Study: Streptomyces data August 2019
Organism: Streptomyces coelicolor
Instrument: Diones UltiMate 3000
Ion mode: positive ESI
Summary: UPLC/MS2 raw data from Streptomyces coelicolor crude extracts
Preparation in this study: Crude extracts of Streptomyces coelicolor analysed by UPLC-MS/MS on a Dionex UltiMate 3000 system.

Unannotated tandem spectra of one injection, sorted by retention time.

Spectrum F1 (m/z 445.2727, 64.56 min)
strong (>30%): 175.0867 233.0921 445.2708
medium (5-30%): 231.0765 232.0849 224.2006 91.0581
weak (<5%): 359.0268 204.0894 427.2591 161.0711 177.0656 395.2364 201.0662 162.0791 84.0325

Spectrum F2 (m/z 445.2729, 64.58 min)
strong (>30%): 175.0867 233.0922 445.2699
medium (5-30%): 231.0764 232.0842 359.0266
weak (<5%): 203.0822 91.0583 202.0746 224.2013 225.0438 413.2524 161.0718 167.0558 149.0441 73.0477 177.0666 191.0825

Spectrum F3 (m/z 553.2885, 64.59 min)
strong (>30%): 205.0432 424.2419 262.1620 553.2849
weak (<5%): 288.1930 296.9792 213.1838 145.8604

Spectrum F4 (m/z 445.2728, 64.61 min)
strong (>30%): 175.0868 233.0923 445.2707
medium (5-30%): 231.0766 232.0845 224.2022 91.0587
weak (<5%): 427.2594 359.0277 203.0826 167.0564 235.7469 161.0716 416.3568 193.0605 201.0669 202.0737 127.1445

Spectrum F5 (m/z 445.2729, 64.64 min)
strong (>30%): 175.0867 233.0921 445.2700
medium (5-30%): 231.0765 232.0850 224.2012 91.0582
weak (<5%): 359.0283 427.2620 204.0901 148.0392 167.0556 161.0709 85.1156 287.9245

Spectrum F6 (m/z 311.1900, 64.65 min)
strong (>30%): 185.0982 289.1877 196.2061 224.2010
medium (5-30%): 252.1135 60.0818 126.0249 253.1207 238.2169 125.0172 211.0939 179.1794 197.1900 238.0979 266.2118 266.1293 95.0862 289.6900

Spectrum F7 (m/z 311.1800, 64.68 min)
strong (>30%): 185.0983 289.1877 224.2010 196.2062
medium (5-30%): 252.1133 60.0819 126.0248 238.2168 253.1210 266.2111 179.1794 197.1900 125.0173 238.0977 211.0946 266.1294 123.1172 218.1026

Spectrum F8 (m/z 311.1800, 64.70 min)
strong (>30%): 185.0983 289.1877 224.2011 196.2062 252.1131
medium (5-30%): 60.0818 238.2166 126.0251 253.1199 179.1789 125.0169 266.2105 211.0941 197.1904 238.0984 95.0864 266.1298
weak (<5%): 60.0454

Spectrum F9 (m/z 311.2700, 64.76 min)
strong (>30%): 185.0983 289.1879 224.2009 196.2061
medium (5-30%): 252.1132 60.0819 126.0250 253.1212 238.2171 125.0169 266.2115 211.0939 266.1289 238.0976 197.1897 289.6894 179.1799 95.0861

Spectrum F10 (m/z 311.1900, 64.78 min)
strong (>30%): 185.0982 289.1879 196.2061 224.2010 252.1132
medium (5-30%): 60.0818 126.0251 238.2163 253.1204 179.1799 197.1901 211.0936 125.0173 266.2117 266.1293 238.0974 289.6878
weak (<5%): 109.1019

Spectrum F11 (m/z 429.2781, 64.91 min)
strong (>30%): 175.0867 429.2756 231.0764
medium (5-30%): 204.0897 203.0818 228.0886 411.2667 177.0655
weak (<5%): 393.2199 202.0742 135.0549 173.0710 254.0565 339.0182 403.4113 94.0296 150.1782 147.1590

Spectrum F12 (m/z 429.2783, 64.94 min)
strong (>30%): 175.0866 429.2760 231.0765
medium (5-30%): 203.0818 411.2651 204.0892
weak (<5%): 177.0668 228.0892 277.2839 239.9590
